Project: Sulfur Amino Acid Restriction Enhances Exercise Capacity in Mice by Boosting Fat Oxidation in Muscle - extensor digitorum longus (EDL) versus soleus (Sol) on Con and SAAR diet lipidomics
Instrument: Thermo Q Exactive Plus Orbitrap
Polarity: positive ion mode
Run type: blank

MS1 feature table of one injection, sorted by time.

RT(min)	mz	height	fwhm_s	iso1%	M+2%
10.93	902.790	3.4e4	19	-	-
10.95	471.213	1.9e5	180	-	-
10.95	423.322	9.7e4	9	-	-
10.95	341.156	8.7e4	97	-	-
10.95	282.221	7.5e4	21	-	-
10.95	321.239	6.4e4	69	-	-
10.95	794.154	6.2e4	7	-	-
10.95	318.263	6.0e4	140	-	-
10.95	329.156	5.4e4	70	-	-
10.95	446.289	5.4e4	70	-	-
10.95	381.187	4.6e4	16	-	-
10.95	281.099	4.6e4	26	-	-
10.95	372.346	4.4e4	93	-	-
10.95	594.943	4.3e4	33	-	-
10.95	446.274	4.2e4	40	-	-
10.95	495.271	4.2e4	19	-	-
10.95	392.227	3.9e4	26	-	-
10.95	337.161	3.7e4	10	-	-
10.95	317.171	3.7e4	10	-	-
10.95	420.258	3.5e4	19	-	-
10.95	286.310	3.3e4	11	-	-
10.98	402.336	9.1e4	10	-	-
10.98	705.635	8.9e4	40	-	-
10.98	343.294	8.0e4	77	-	-
10.98	645.627	5.0e4	39	-	-
10.98	432.295	4.5e4	63	-	-
10.98	396.331	4.2e4	54	-	-
10.98	285.130	4.0e4	80	-	-
10.98	448.253	3.8e4	10	-	-
10.98	785.731	3.8e4	40	-	-
10.98	272.294	3.6e4	20	-	-
10.98	770.734	3.5e4	9	-	-
10.98	458.310	3.4e4	41	-	-
10.98	744.679	3.2e4	9	-	-
11.00	432.331	6.6e4	13	-	-
11.00	500.336	4.4e4	59	-	-
11.00	397.140	3.6e4	17	-	-
11.02	740.597	7.7e4	182	-	-
11.02	293.207	5.8e4	72	-	-
11.02	425.213	5.3e4	107	-	-
11.02	290.268	4.5e4	116	-	-
11.02	448.289	4.3e4	81	-	-
11.02	788.609	3.6e4	23	-	-
11.02	814.758	3.4e4	11	-	-
11.05	414.429	1.6e5	11	32	-
11.05	533.884	1.1e5	40	-	-
11.05	371.100	5.1e4	6	-	-
11.05	269.135	4.8e4	57	-	-
11.05	646.378	3.8e4	21	-	-
11.05	464.300	3.6e4	33	-	-
11.05	273.166	3.1e4	7	-	-
11.05	290.159	3.1e4	13	-	-
11.07	360.207	3.8e4	21	-	-
11.07	388.268	3.6e4	11	-	-
11.07	265.104	3.5e4	10	-	-
11.07	412.188	3.2e4	10	-	-
11.10	490.227	1.1e5	99	-	-
11.10	708.027	5.3e4	34	-	-
11.10	462.305	5.1e4	70	-	-
11.10	657.993	5.0e4	76	-	-
11.10	692.015	4.6e4	36	-	-
11.10	430.388	4.2e4	46	-	-
11.10	419.225	4.0e4	20	-	-
11.10	776.686	3.3e4	16	-	-
11.12	598.938	1.3e5	77	-	-
11.12	579.271	4.0e4	13	-	-
11.12	568.478	3.6e4	9	-	-
11.12	723.399	2.9e4	10	-	-
11.14	716.627	4.8e4	10	-	-
11.14	263.163	3.8e4	10	-	-
11.14	281.135	3.7e4	29	-	-
11.14	571.460	3.1e4	20	-	-
11.14	414.320	3.1e4	17	-	-
11.17	798.707	5.5e4	11	-	-
11.17	312.325	3.3e4	9	-	-
11.17	492.279	3.0e4	16	-	-
11.19	593.441	4.6e4	27	-	-
11.19	591.946	3.7e4	10	-	-
11.19	556.891	3.5e4	13	-	-
11.19	571.235	3.4e4	11	-	-
11.21	353.156	4.5e4	43	-	-
11.21	744.581	4.2e4	30	-	-
11.21	281.247	3.7e4	13	-	-
11.21	418.243	3.7e4	32	-	-
11.21	293.283	3.1e4	7	-	-
11.21	430.279	3.1e4	10	-	-
11.24	383.203	3.9e4	31	-	-
11.24	654.322	3.6e4	9	-	-
11.24	665.574	3.4e4	11	-	-
11.24	353.340	3.4e4	14	-	-
11.24	687.603	2.8e4	9	-	-
11.26	319.299	1.9e5	11	24	-
11.26	472.216	6.9e4	173	-	-
11.26	460.289	4.7e4	66	-	-
11.26	367.172	4.2e4	14	-	-
11.26	381.383	4.0e4	7	-	-
11.26	327.226	3.1e4	7	-	-
11.29	549.415	4.5e4	26	-	-
11.29	354.336	3.7e4	9	-	-
11.31	340.347	7.3e4	20	-	-
11.31	786.744	5.0e4	36	-	-
11.31	404.263	4.1e4	74	-	-
11.31	752.565	4.0e4	6	-	-
11.31	301.140	3.9e4	24	-	-
11.31	325.161	3.7e4	19	-	-
11.31	458.310	3.7e4	11	-	-
11.33	434.383	6.9e4	7	-	-
11.33	435.419	5.6e4	13	-	-
11.33	430.352	5.6e4	13	-	-
11.33	394.177	5.1e4	139	-	-
11.33	332.315	4.0e4	62	-	-
11.33	355.172	3.7e4	17	-	-
11.33	267.195	3.3e4	14	-	-
11.33	353.265	3.2e4	13	-	-
11.36	752.759	3.6e4	14	-	-
11.36	550.321	3.5e4	27	-	-
11.36	442.425	3.2e4	16	-	-
11.38	804.261	5.6e4	7	-	-
11.38	439.229	3.4e4	22	-	-
11.38	383.314	3.1e4	9	-	-
11.41	489.427	1.3e5	10	29	-
11.41	324.325	1.0e5	10	-	-
11.41	311.294	9.0e4	20	-	-
11.41	467.445	5.7e4	7	-	-
11.41	762.680	5.4e4	23	-	-
11.41	283.282	4.2e4	10	-	-
11.41	454.373	3.4e4	14	-	-
11.41	286.310	3.3e4	6	-	-
11.43	454.461	1.5e5	10	29	-
11.43	705.634	9.5e4	30	-	-
11.43	524.503	7.0e4	16	-	-
11.43	507.476	6.9e4	22	-	-
11.43	710.024	5.4e4	19	-	-
11.43	459.416	4.5e4	6	-	-
11.43	281.099	4.1e4	13	-	-
11.43	637.467	4.0e4	9	-	-
11.43	504.316	3.6e4	6	-	-
11.43	736.410	3.4e4	14	-	-
11.45	308.142	1.9e5	10	25	-
11.45	449.434	4.6e4	11	-	-
11.45	399.357	4.1e4	17	-	-
11.48	451.302	1.2e5	388	-	-
11.48	251.200	5.0e4	26	-	-
11.48	744.679	4.1e4	16	-	-
11.48	537.487	3.6e4	13	-	-
11.50	391.528	1.1e5	16	-	-
11.50	629.560	7.1e4	9	-	-
11.50	298.310	5.8e4	7	-	-
11.50	644.494	4.5e4	73	-	-
11.50	252.167	3.7e4	44	-	-
11.53	391.035	1.9e5	7	-	-
11.53	520.435	1.4e5	11	39	-
11.53	473.337	8.3e4	11	-	-
11.53	673.586	6.6e4	11	-	-
11.53	594.581	6.4e4	16	-	-
11.53	766.530	4.9e4	34	-	-
11.53	334.185	4.7e4	83	-	-
11.53	667.602	4.0e4	6	-	-
11.53	414.320	3.2e4	14	-	-
11.55	495.268	1.9e5	13	30	-
11.55	422.325	1.5e5	10	41	-
11.55	506.383	1.2e5	11	45	-
11.55	819.515	8.2e4	9	-	-
11.55	532.399	7.6e4	9	-	-
11.55	813.489	7.3e4	10	-	-
11.55	408.310	6.0e4	6	-	-
11.55	301.140	5.9e4	42	-	-
11.55	341.174	5.9e4	117	-	-
11.55	612.503	4.3e4	57	-	-
11.55	377.325	3.5e4	7	-	-
11.57	391.532	1.8e5	10	27	-
11.57	550.409	1.5e5	14	-	-
11.57	596.222	1.0e5	10	-	-
11.57	755.578	7.6e4	11	47	-
11.57	547.287	3.5e4	53	-	-
11.57	267.195	3.4e4	16	-	-
11.60	372.256	1.2e5	11	-	-
11.60	439.413	5.4e4	11	-	-
11.60	646.378	5.2e4	49	-	-
11.60	273.166	5.0e4	19	-	-
11.62	783.573	8.9e4	10	61	-
11.62	612.555	4.6e4	14	-	-
11.62	400.320	4.0e4	20	-	-
11.62	425.377	3.8e4	13	-	-
11.62	412.188	3.6e4	22	-	-
11.62	297.242	2.9e4	13	-	-
11.64	456.440	9.1e4	9	-	-
11.64	259.190	7.0e4	10	-	-
11.64	416.372	6.4e4	13	-	-
11.64	319.283	5.9e4	96	-	-
11.64	413.361	4.5e4	6	-	-
11.64	799.666	3.4e4	17	-	-
11.67	393.296	1.9e5	9	-	-
11.67	382.169	1.0e5	179	-	-
11.67	470.420	8.5e4	10	-	-
11.67	458.419	5.3e4	6	-	-
11.69	460.399	1.3e5	9	-	-
11.69	657.993	4.3e4	22	-	-
11.69	659.480	3.7e4	6	-	-
11.69	404.242	3.2e4	14	-	-
11.72	582.544	9.2e4	20	-	-
11.72	280.263	4.1e4	10	-	-
11.72	648.573	4.0e4	10	-	-
11.72	875.762	3.9e4	17	-	-
11.72	490.300	3.9e4	14	-	-
11.72	446.274	2.9e4	19	-	-
11.74	379.130	3.8e4	13	-	-
11.74	506.332	3.7e4	9	-	-
11.74	488.357	3.4e4	10	-	-
11.74	281.099	3.3e4	13	-	-
11.74	335.221	3.2e4	17	-	-
11.74	326.313	2.8e4	9	-	-
11.76	469.385	5.3e4	10	-	-
11.76	798.764	4.1e4	26	-	-
11.76	675.507	3.7e4	13	-	-
11.76	744.679	3.4e4	13	-	-
11.79	447.403	1.1e5	10	-	-
11.79	817.756	6.5e4	94	-	-
11.79	420.245	4.6e4	87	-	-
11.79	762.680	4.1e4	47	-	-
11.79	367.171	3.7e4	19	-	-
11.81	364.263	4.7e4	9	-	-
11.81	269.247	3.4e4	30	-	-
11.81	483.407	3.0e4	10	-	-
11.84	888.775	4.3e4	13	-	-
11.84	432.258	3.4e4	9	-	-
11.84	399.357	3.4e4	19	-	-
11.86	484.383	6.5e4	107	-	-
11.86	458.419	4.8e4	6	-	-
11.86	831.772	4.5e4	24	-	-
11.86	444.331	4.1e4	30	-	-
11.86	476.285	4.1e4	17	-	-
11.86	418.278	3.9e4	17	-	-
11.86	982.888	3.7e4	6	-	-
11.86	792.735	3.5e4	13	-	-
11.86	460.326	3.1e4	10	-	-
11.88	518.368	3.2e4	19	-	-
11.91	304.899	8.1e4	377	-	-
11.91	298.346	5.9e4	144	-	-
11.91	343.172	4.8e4	133	-	-
11.91	385.345	4.6e4	6	-	-
11.91	654.322	4.4e4	16	-	-
11.91	332.315	3.9e4	22	-	-
11.93	254.247	1.4e5	11	-	-
11.93	494.565	8.0e4	11	-	-
11.93	442.326	8.0e4	7	-	-
11.93	311.145	6.2e4	137	-	-
11.93	615.454	4.5e4	14	-	-
11.93	334.308	4.4e4	19	-	-
11.93	558.326	4.4e4	20	-	-
11.93	788.608	4.3e4	33	-	-
11.93	353.156	4.2e4	23	-	-
11.93	398.373	4.0e4	6	-	-
11.93	628.498	4.0e4	72	-	-
11.93	539.883	4.0e4	13	-	-
11.93	360.104	3.7e4	7	-	-
11.93	766.529	3.6e4	33	-	-
11.96	268.263	1.6e5	11	-	-
11.96	369.383	1.1e5	11	-	-
11.96	296.294	1.0e5	13	-	-
11.96	643.576	9.4e4	10	-	-
11.96	636.357	5.7e4	57	-	-
11.96	532.274	4.8e4	90	-	-
11.96	502.336	4.5e4	49	-	-
11.96	520.347	3.8e4	11	-	-
11.96	660.487	3.4e4	11	-	-
11.98	875.212	1.3e5	10	-	-
11.98	411.393	9.2e4	11	-	-
11.98	283.282	7.8e4	23	-	-
11.98	295.114	7.2e4	180	-	-
11.98	362.216	5.3e4	177	-	-
11.98	419.225	5.3e4	29	-	-
11.98	692.015	4.3e4	39	-	-
11.98	397.182	4.0e4	41	-	-
11.98	591.946	3.8e4	9	-	-
12.00	407.312	7.9e4	18	-	-
12.00	516.207	5.7e4	107	-	-
12.00	266.283	5.6e4	177	-	-
12.00	425.359	5.5e4	6	-	-
12.00	490.336	5.0e4	123	-	-
12.00	552.534	4.4e4	11	-	-
12.00	381.187	4.2e4	16	-	-
12.03	420.403	1.4e5	11	-	-
12.03	403.377	1.1e5	10	-	-
12.03	263.236	4.5e4	26	-	-
12.03	418.243	4.4e4	10	-	-
12.03	404.263	4.2e4	20	-	-
12.03	271.114	4.1e4	13	-	-
12.05	705.634	8.7e4	40	-	-
12.05	253.104	4.6e4	53	-	-
12.05	542.425	4.1e4	18	-	-
12.05	702.399	3.9e4	11	-	-
12.05	327.141	3.0e4	14	-	-
12.07	685.564	4.2e4	30	-	-
12.07	644.493	3.7e4	14	-	-
12.07	618.511	3.6e4	14	-	-
12.10	834.729	7.5e4	94	-	-
12.10	506.383	4.7e4	7	-	-
12.10	645.626	3.8e4	24	-	-
12.10	284.266	3.7e4	14	-	-
12.10	675.508	3.3e4	16	-	-
12.12	465.318	6.8e4	10	-	-
12.12	446.289	6.1e4	72	-	-
12.12	589.947	5.9e4	194	-	-
12.12	744.679	4.8e4	13	-	-
12.12	840.775	4.5e4	57	-	-
12.12	325.161	4.4e4	13	-	-
12.12	399.198	4.0e4	16	-	-
12.12	518.331	4.0e4	18	-	-
12.12	474.305	3.9e4	23	-	-
12.12	553.893	3.7e4	17	-	-
12.12	286.310	3.4e4	13	-	-
12.15	309.130	5.0e4	44	-	-
12.15	281.135	4.9e4	24	-	-
12.15	295.150	4.9e4	18	-	-
12.15	393.296	4.7e4	13	-	-
12.15	500.336	4.5e4	14	-	-
12.15	269.135	4.5e4	54	-	-
12.15	680.479	4.4e4	54	-	-
12.15	355.172	4.3e4	7	-	-
12.15	285.130	3.8e4	11	-	-
12.15	267.195	3.8e4	13	-	-
12.15	319.299	3.7e4	8	-	-
12.15	550.322	3.3e4	10	-	-
12.15	703.215	2.9e4	16	-	-
12.17	386.271	1.8e5	10	-	-
12.17	785.677	9.4e4	53	-	-
12.17	874.759	8.1e4	73	62	-
12.17	812.705	8.0e4	201	-	-
12.17	274.273	7.2e4	176	-	-
12.17	259.282	6.9e4	183	-	-
12.17	604.332	6.4e4	89	-	-
12.17	267.119	6.1e4	175	-	-
12.17	293.208	5.9e4	90	-	-
12.17	549.415	5.2e4	17	-	-
12.17	462.305	5.0e4	10	-	-
12.17	665.569	5.0e4	9	-	-
12.17	602.353	4.6e4	59	-	-
12.17	451.360	4.6e4	10	-	-
12.17	444.331	3.9e4	21	-	-
12.17	726.398	3.6e4	16	-	-
12.19	551.239	8.7e4	179	-	-
12.19	425.377	8.2e4	20	-	-
12.19	848.734	6.4e4	94	-	-
12.19	378.211	5.7e4	323	-	-
12.19	329.156	5.4e4	97	-	-
12.19	446.310	4.6e4	47	-	-
12.19	381.187	4.4e4	11	-	-
12.19	379.130	4.4e4	9	-	-
12.19	460.289	3.7e4	28	-	-
12.19	409.197	3.6e4	11	-	-
12.22	690.368	4.4e4	39	-	-
12.22	418.279	4.3e4	23	-	-
12.22	888.774	4.1e4	10	-	-
12.22	304.260	3.9e4	11	-	-
12.22	360.207	3.7e4	13	-	-
12.24	964.712	4.2e4	13	-	-
12.24	432.295	4.2e4	17	-	-
12.24	792.708	4.0e4	73	-	-
12.24	326.313	3.7e4	17	-	-
12.26	517.255	1.5e5	180	-	-
12.26	359.351	8.2e4	11	-	-
12.26	710.489	5.3e4	9	-	-
12.26	727.710	4.4e4	24	-	-
12.26	624.235	4.1e4	73	-	-
12.26	698.368	4.0e4	17	-	-
12.26	831.773	3.9e4	7	-	-
12.26	532.348	3.5e4	13	-	-
12.26	708.028	3.4e4	26	-	-
12.29	623.385	1.7e5	9	38	-
12.29	736.728	1.6e5	10	42	-
12.29	682.681	7.6e4	6	-	-
12.29	357.318	5.7e4	14	-	-
12.29	719.675	4.4e4	6	-	-
12.29	372.346	3.7e4	10	-	-
12.29	376.232	3.2e4	9	-	-
12.31	619.611	5.9e4	9	-	-
12.31	483.407	4.0e4	21	-	-
12.34	488.394	7.1e4	10	-	-
12.34	689.981	6.8e4	143	-	-
12.34	283.114	5.2e4	80	-	-
12.34	552.243	3.5e4	21	-	-
12.36	334.185	4.2e4	66	-	-
12.36	762.697	4.0e4	23	-	-
12.36	761.580	3.8e4	9	-	-
12.38	788.685	1.8e5	9	52	-
12.38	688.633	1.5e5	13	-	-
12.38	705.634	8.9e4	63	-	-
12.38	695.548	8.8e4	9	-	-
12.38	689.018	4.7e4	31	-	-
12.38	781.458	4.5e4	18	-	-
12.38	309.202	4.1e4	19	-	-
12.41	772.691	1.4e5	11	42	-
12.41	523.299	1.2e5	13	49	-
12.41	830.733	7.4e4	14	60	-
12.41	443.387	5.4e4	30	-	-
12.41	844.748	5.2e4	9	-	-
12.41	369.317	4.9e4	19	-	-
12.41	305.156	4.8e4	57	-	-
12.41	251.200	4.3e4	60	-	-
